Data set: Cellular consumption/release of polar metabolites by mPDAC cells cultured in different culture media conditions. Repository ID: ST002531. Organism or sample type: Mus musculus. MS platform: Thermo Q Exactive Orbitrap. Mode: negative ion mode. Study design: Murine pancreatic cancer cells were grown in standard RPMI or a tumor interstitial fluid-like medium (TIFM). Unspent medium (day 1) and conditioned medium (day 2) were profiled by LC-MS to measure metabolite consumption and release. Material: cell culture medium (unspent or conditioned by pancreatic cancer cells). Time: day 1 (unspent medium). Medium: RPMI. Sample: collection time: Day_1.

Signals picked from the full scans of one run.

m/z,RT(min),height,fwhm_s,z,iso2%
322.080,5.17,3.1e4,18,-,-
236.094,5.17,2.6e4,14,-,-
248.082,5.17,2.3e4,14,-,-
392.072,5.19,7.1e4,17,-,-
149.048,5.19,5.3e4,16,-,-
400.058,5.19,4.7e4,17,-,-
401.102,5.19,3.5e4,17,-,-
409.088,5.19,2.5e4,17,-,-
360.891,5.19,2.3e4,73,-,-
184.969,5.21,5.1e4,166,-,-
100.005,5.21,1.8e4,47,-,-
326.127,5.23,2.1e5,19,1,-
122.968,5.23,6.6e4,229,-,-
140.979,5.23,2.3e4,51,-,-
152.048,5.23,1.9e4,18,-,-
865.186,5.23,1.8e4,22,-,-
76.971,5.25,1.3e5,7,-,-
219.108,5.25,6.0e4,20,-,-
116.036,5.25,1.8e4,40,-,-
134.037,5.27,7.0e4,14,-,-
148.045,5.27,1.9e4,14,-,-
262.095,5.27,1.8e4,13,-,-
243.083,5.31,1.7e5,16,1,-
334.899,5.31,5.0e4,16,-,-
417.049,5.31,4.2e4,14,-,-
104.004,5.31,2.0e4,7,-,-
250.038,5.31,1.9e4,22,-,-
115.004,5.33,3.6e4,16,-,-
141.925,5.33,3.5e4,82,-,-
257.921,5.33,3.1e4,11,-,-
84.952,5.35,1.0e5,12,-,-
258.917,5.35,8.9e4,12,-,-
94.990,5.35,2.5e4,17,-,-
292.202,5.35,2.1e4,113,-,-
190.038,5.35,2.0e4,17,-,-
159.537,5.35,1.8e4,17,-,-
153.088,5.37,6.0e4,16,-,-
145.025,5.39,8.5e4,19,-,-
94.984,5.39,3.9e4,25,-,-
204.066,5.39,3.1e4,10,-,-
104.004,5.39,2.4e4,10,-,-
638.138,5.39,1.9e4,10,-,-
335.066,5.39,1.9e4,12,-,-
148.008,5.41,3.6e4,16,-,-
148.063,5.41,2.0e4,25,-,-
248.056,5.43,2.4e4,20,-,-
166.019,5.43,2.3e4,17,-,-
190.019,5.43,1.8e4,19,-,-
135.069,5.45,1.3e5,16,-,-
260.061,5.45,8.3e4,18,-,-
173.103,5.45,5.3e4,17,-,-
348.973,5.45,2.6e4,13,-,-
170.033,5.47,4.3e4,14,-,-
351.135,5.47,3.8e4,10,-,-
165.070,5.47,2.7e4,17,-,-
100.934,5.47,2.5e4,13,-,-
263.999,5.47,2.4e4,13,-,-
662.393,5.47,2.0e4,30,-,-
94.971,5.47,1.8e4,52,-,-
133.062,5.49,9.6e4,16,-,-
147.046,5.49,7.8e4,16,-,-
416.017,5.49,4.5e4,17,-,-
201.115,5.49,2.9e4,14,-,-
164.066,5.51,4.1e4,12,-,-
166.077,5.51,2.2e4,16,-,-
335.039,5.51,2.2e4,10,-,-
76.971,5.53,1.5e5,17,-,-
115.921,5.53,2.5e4,23,-,-
179.086,5.53,2.3e4,23,-,-
156.068,5.53,2.3e4,17,-,-
265.077,5.55,5.4e4,22,-,-
865.186,5.55,2.1e4,10,-,-
199.956,5.55,2.1e4,72,-,-
116.036,5.57,1.9e4,13,-,-
94.978,5.59,4.6e4,29,-,-
181.052,5.59,3.2e4,19,-,-
424.037,5.59,2.7e4,6,-,-
163.063,5.59,2.7e4,13,-,-
94.972,5.59,2.4e4,25,-,-
523.371,5.59,1.8e4,19,-,-
208.063,5.61,5.6e4,24,-,-
137.988,5.61,2.1e4,25,-,-
164.037,5.63,1.8e4,29,-,-
485.137,5.65,3.5e4,42,-,-
104.004,5.65,2.7e4,22,-,-
294.147,5.65,1.8e4,16,-,-
196.912,5.67,4.1e4,61,-,-
467.110,5.67,3.8e4,22,-,-
337.901,5.67,2.7e4,53,-,-
383.083,5.67,2.6e4,13,-,-
382.030,5.67,1.9e4,17,-,-
234.923,5.67,1.8e4,42,-,-
76.971,5.69,1.6e5,10,-,-
209.116,5.69,6.9e4,18,-,-
178.019,5.69,2.3e4,17,-,-
116.960,5.69,2.0e4,10,-,-
192.034,5.69,2.0e4,25,-,-
115.004,5.71,3.2e4,17,-,-
137.941,5.71,3.0e4,14,-,-
314.125,5.71,2.4e4,18,-,-
94.990,5.71,1.8e4,36,-,-
254.884,5.73,1.3e5,105,-,-
252.886,5.73,1.1e5,116,-,-
274.882,5.73,6.9e4,37,-,-
198.025,5.73,4.5e4,13,-,-
159.541,5.73,3.7e4,43,-,-
166.995,5.73,3.3e4,18,-,-
352.860,5.73,2.4e4,30,-,-
176.896,5.73,2.3e4,38,-,-
93.047,5.73,2.1e4,13,-,-
174.963,5.73,2.1e4,32,-,-
227.131,5.73,1.9e4,36,-,-
170.998,5.75,2.2e5,154,-,-
202.110,5.75,1.3e5,25,-,-
196.905,5.75,1.1e5,149,-,-
91.041,5.75,1.0e5,14,-,-
208.936,5.75,8.3e4,35,-,-
147.069,5.75,6.2e4,16,-,-
400.017,5.75,3.7e4,14,-,-
292.893,5.75,2.5e4,19,-,-
158.047,5.75,2.3e4,16,-,-
340.999,5.75,2.1e4,16,-,-
109.059,5.75,2.1e4,14,-,-
396.868,5.75,1.9e4,42,-,-
118.993,5.77,1.0e5,204,-,-
154.948,5.77,1.0e5,44,-,-
135.946,5.77,8.1e4,134,-,-
74.024,5.77,6.9e4,12,-,-
126.021,5.77,4.4e4,19,-,-
518.043,5.77,2.7e4,17,-,-
553.893,5.77,2.0e4,8,-,-
369.874,5.77,1.8e4,18,-,-
466.109,5.79,1.7e5,24,-,-
119.051,5.79,7.0e4,12,-,-
76.971,5.81,1.6e5,14,-,-
350.863,5.81,1.3e5,125,1,-
293.146,5.81,1.1e5,28,-,-
411.093,5.81,9.7e4,114,-,-
310.904,5.81,6.4e4,30,-,-
171.034,5.81,5.3e4,20,-,-
337.030,5.81,5.2e4,17,-,-
414.879,5.81,5.0e4,28,-,-
474.095,5.81,4.1e4,26,1,-
332.014,5.81,3.6e4,16,-,-
290.896,5.81,3.2e4,37,-,-
638.164,5.81,2.7e4,20,-,-
131.037,5.83,1.3e5,16,-,-
233.926,5.83,2.7e4,35,-,-
137.941,5.83,2.5e4,7,-,-
396.117,5.83,2.0e4,25,-,-
204.915,5.83,1.8e4,82,-,-
338.125,5.83,1.8e4,12,-,-
173.959,5.85,1.2e5,76,-,-
106.051,5.85,4.1e4,18,-,-
544.085,5.85,2.5e4,25,-,-
94.973,5.85,2.3e4,10,-,-
330.864,5.85,2.0e4,41,-,-
517.041,5.87,8.2e4,20,-,-
174.956,5.87,7.7e4,49,-,-
94.985,5.87,5.0e4,8,-,-
210.933,5.87,3.6e4,26,-,-
314.016,5.87,3.0e4,14,-,-
428.841,5.87,2.8e4,28,-,-
194.917,5.87,2.3e4,12,-,-
376.894,5.87,1.8e4,19,-,-
106.004,5.87,1.8e4,51,-,-
188.094,5.89,5.8e4,51,-,-
163.989,5.89,1.8e4,51,-,-
332.862,5.91,2.3e4,31,-,-
277.933,5.91,1.8e4,35,-,-
162.031,5.93,2.6e4,14,-,-
115.922,5.93,2.4e4,18,-,-
127.949,5.93,2.2e4,46,-,-
242.105,5.93,2.0e4,60,-,-
294.182,5.93,1.9e4,10,-,-
273.885,5.95,1.6e5,143,-,-
232.926,5.95,1.5e5,43,-,-
194.941,5.95,2.8e4,39,-,-
398.876,5.95,2.6e4,40,-,-
171.536,5.95,2.0e4,12,-,-
370.872,5.95,2.0e4,28,-,-
336.901,5.97,9.9e4,47,-,-
137.941,5.97,2.7e4,8,-,-
90.972,5.97,1.9e4,31,-,-
362.061,5.99,2.3e4,34,-,-
92.032,6.01,9.1e4,4,-,-
168.051,6.01,2.3e4,69,-,-
70.416,6.01,2.0e4,8,-,-
156.965,6.03,1.3e5,17,-,-
92.032,6.03,8.9e4,5,-,-
424.067,6.03,3.2e4,8,-,-
158.960,6.03,1.9e4,7,-,-
130.082,6.05,1.3e5,17,-,-
369.976,6.05,1.1e5,11,1,-
103.016,6.05,6.4e4,14,-,-
447.954,6.05,4.3e4,12,-,-
159.543,6.05,4.0e4,22,-,-
368.980,6.05,2.5e4,12,-,-
391.079,6.05,2.3e4,8,-,-
292.998,6.05,2.0e4,10,-,-
240.145,6.05,1.8e4,65,-,-
291.998,6.07,2.1e5,12,-,-
166.083,6.07,7.3e4,17,-,-
351.965,6.07,4.6e4,10,-,-
138.021,6.07,2.5e4,31,-,-
76.971,6.09,1.6e5,14,-,-
273.987,6.09,1.5e5,12,-,-
226.077,6.09,8.4e4,10,-,-
217.113,6.09,4.8e4,12,-,-
382.032,6.09,4.4e4,8,-,-
272.991,6.09,3.8e4,10,-,-
149.065,6.09,2.9e4,11,-,-
266.001,6.09,2.5e4,8,-,-
212.069,6.09,2.4e4,11,-,-
230.014,6.09,2.3e4,15,-,-
257.927,6.09,2.1e4,38,-,-
291.002,6.11,5.1e4,11,-,-
100.934,6.11,2.5e4,12,-,-
116.026,6.11,2.4e4,17,-,-
294.403,6.11,2.0e4,31,-,-
221.156,6.11,1.9e4,19,-,-
469.737,6.11,1.9e4,12,-,-
196.010,6.13,5.3e4,20,-,-
117.035,6.13,4.4e4,19,-,-
170.081,6.13,2.6e4,18,-,-
98.808,6.13,2.4e4,20,-,-
85.193,6.13,2.2e4,10,-,-
159.604,6.13,2.0e4,11,-,-
240.017,6.13,1.9e4,8,-,-
586.759,6.13,1.8e4,15,-,-
205.874,6.13,1.8e4,43,-,-
130.083,6.15,1.8e5,10,-,-
136.108,6.15,9.8e4,14,-,-
132.092,6.15,9.6e4,14,-,-
214.020,6.15,8.9e4,19,-,-
283.166,6.15,6.4e4,11,-,-
130.080,6.15,5.4e4,11,-,-
195.068,6.15,5.4e4,11,-,-
638.166,6.15,4.0e4,14,-,-
93.039,6.15,3.5e4,20,-,-
130.069,6.15,3.5e4,9,-,-
98.025,6.15,3.2e4,27,-,-
423.940,6.15,2.5e4,27,-,-
350.359,6.15,2.4e4,23,-,-
355.190,6.15,2.4e4,29,-,-
865.191,6.15,2.1e4,10,-,-
250.850,6.15,2.1e4,49,-,-
753.661,6.15,2.1e4,57,-,-
145.052,6.15,1.8e4,37,-,-
130.084,6.17,2.2e5,10,-,-
130.093,6.17,1.8e5,12,-,-
136.042,6.17,1.4e5,19,-,-
90.028,6.17,4.6e4,10,-,-
662.390,6.17,2.9e4,20,-,-
523.381,6.17,2.7e4,25,-,-
92.040,6.19,8.0e4,14,-,-
130.101,6.19,7.1e4,10,-,-
77.015,6.19,6.1e4,89,-,-
159.544,6.19,4.8e4,19,-,-
130.097,6.19,4.1e4,10,-,-
90.019,6.19,3.8e4,21,-,-
423.935,6.19,2.8e4,35,-,-
159.601,6.19,2.2e4,26,-,-
355.139,6.19,1.9e4,20,-,-
235.123,6.19,1.9e4,24,-,-
192.061,6.21,1.3e5,13,-,-
130.095,6.21,7.2e4,14,-,-
92.023,6.21,7.1e4,8,-,-
190.053,6.21,7.0e4,12,-,-
215.066,6.21,7.0e4,10,-,-
92.030,6.21,6.9e4,8,-,-
92.045,6.21,5.5e4,15,-,-
135.046,6.21,4.7e4,21,-,-
335.043,6.21,2.9e4,8,-,-
130.067,6.21,2.9e4,12,-,-
213.024,6.21,2.6e4,20,-,-
261.015,6.21,2.1e4,23,-,-
294.399,6.21,2.0e4,25,-,-
188.464,6.21,2.0e4,6,-,-
436.953,6.21,1.9e4,6,-,-
256.742,6.21,1.9e4,12,-,-
118.032,6.23,1.9e5,18,-,-
227.034,6.23,1.4e5,5,-,-
130.074,6.23,8.3e4,8,-,-
191.064,6.23,4.6e4,11,-,-
130.099,6.23,2.8e4,10,-,-
130.110,6.23,2.6e4,8,-,-
159.485,6.23,2.5e4,29,-,-
189.057,6.23,2.5e4,12,-,-
216.295,6.23,2.2e4,20,-,-
74.024,6.25,1.9e4,17,-,-
300.122,6.27,6.6e4,31,-,-
329.117,6.27,3.2e4,15,-,-
340.959,6.27,2.5e4,8,-,-
638.150,6.27,2.4e4,6,-,-
240.038,6.27,2.1e4,21,-,-
199.956,6.27,2.0e4,56,-,-
384.522,6.27,1.8e4,51,-,-
170.041,6.29,7.0e4,24,-,-
159.067,6.29,1.9e4,11,-,-
315.930,6.31,4.5e4,29,-,-
421.879,6.31,1.8e4,21,-,-
124.985,6.33,7.5e4,18,-,-
92.028,6.33,6.9e4,17,-,-
130.052,6.33,2.3e4,16,-,-
161.915,6.35,4.1e4,13,-,-
209.951,6.35,2.7e4,12,-,-
357.940,6.37,4.7e4,11,-,-
148.971,6.37,4.1e4,18,-,-
295.922,6.37,4.0e4,31,1,-
343.901,6.37,2.8e4,19,-,-
268.948,6.37,2.2e4,11,-,-
350.363,6.37,2.0e4,75,-,-
252.932,6.37,2.0e4,12,-,-
152.922,6.37,1.8e4,32,-,-
123.006,6.37,1.8e4,17,-,-
339.202,6.37,1.8e4,20,-,-
76.971,6.39,1.5e5,21,-,-
277.966,6.39,6.6e4,14,-,-
339.930,6.39,5.1e4,16,-,-
243.901,6.39,5.0e4,7,-,-
157.977,6.39,3.9e4,21,-,-
233.976,6.39,2.5e4,17,-,-
167.954,6.39,2.2e4,14,-,-
137.942,6.39,2.0e4,11,-,-
237.952,6.41,1.8e5,32,-,-
101.982,6.41,5.3e4,20,-,-
424.061,6.41,3.2e4,8,-,-
150.922,6.41,3.1e4,21,-,-
231.945,6.41,2.3e4,8,-,-
145.972,6.41,2.2e4,24,-,-
147.964,6.41,2.1e4,23,-,-
119.036,6.41,1.9e4,43,-,-
245.897,6.41,1.9e4,5,-,-
338.933,6.41,1.8e4,19,-,-
103.041,6.41,1.8e4,14,-,-
314.933,6.43,6.8e4,26,-,-
159.545,6.43,3.3e4,5,-,-
391.911,6.43,3.2e4,24,-,-
207.947,6.43,2.5e4,23,-,-
115.004,6.45,2.4e4,8,-,-
165.080,6.45,2.1e4,19,-,-
70.416,6.45,1.9e4,5,-,-
586.757,6.47,1.8e4,14,-,-
199.001,6.49,3.1e4,44,-,-
197.735,6.49,2.2e4,6,-,-
188.976,6.51,2.1e4,5,-,-
159.547,6.53,3.5e4,7,-,-
424.037,6.53,2.9e4,7,-,-
340.930,6.53,2.6e4,13,-,-
104.004,6.53,2.1e4,25,-,-
81.046,6.55,2.6e4,32,-,-
662.391,6.55,2.4e4,18,-,-
113.025,6.55,1.8e4,26,-,-
215.066,6.57,7.3e4,10,-,-
170.082,6.57,2.2e4,27,-,-
130.076,6.59,4.3e4,14,-,-
283.166,6.59,3.0e4,11,-,-
206.951,6.59,2.5e4,23,-,-
130.093,6.61,1.8e5,13,-,-
96.978,6.61,1.7e5,172,-,-
136.108,6.61,1.0e5,14,-,-
130.100,6.61,4.4e4,13,-,-
130.068,6.61,4.1e4,7,-,-
638.185,6.61,3.3e4,7,-,-
130.107,6.61,2.8e4,13,-,-
159.606,6.61,1.8e4,11,-,-
586.765,6.61,1.8e4,20,-,-
130.092,6.63,1.4e5,15,-,-
334.060,6.63,1.2e5,14,1,-
166.083,6.63,5.9e4,31,-,-
134.974,6.63,2.2e4,26,-,-
340.995,6.63,2.0e4,8,-,-
214.071,6.63,1.9e4,13,-,-
130.083,6.65,1.8e5,14,-,-
96.010,6.65,1.1e5,50,-,-
130.102,6.65,6.0e4,12,-,-
139.027,6.65,3.2e4,21,-,-
130.071,6.65,2.5e4,21,-,-
125.901,6.65,2.5e4,56,-,-
668.152,6.65,1.9e4,7,-,-
137.987,6.65,1.9e4,6,-,-
131.085,6.67,8.2e4,15,-,-
130.073,6.67,6.2e4,7,-,-
130.097,6.67,4.2e4,11,-,-
226.077,6.67,4.0e4,12,-,-
130.110,6.67,3.7e4,12,-,-
128.073,6.67,2.5e4,17,-,-
130.066,6.67,2.5e4,18,-,-
276.046,6.67,1.8e4,10,-,-
304.055,6.69,1.8e5,12,1,8
94.978,6.69,5.7e4,31,-,-
94.990,6.69,2.1e4,18,-,-
281.250,6.69,2.0e4,48,-,-
94.973,6.69,1.8e4,39,-,-
139.020,6.71,1.1e5,17,-,-
310.099,6.71,9.6e4,26,-,-
270.066,6.71,3.5e4,17,-,-
355.047,6.71,2.7e4,15,-,-
553.880,6.71,2.6e4,8,-,-
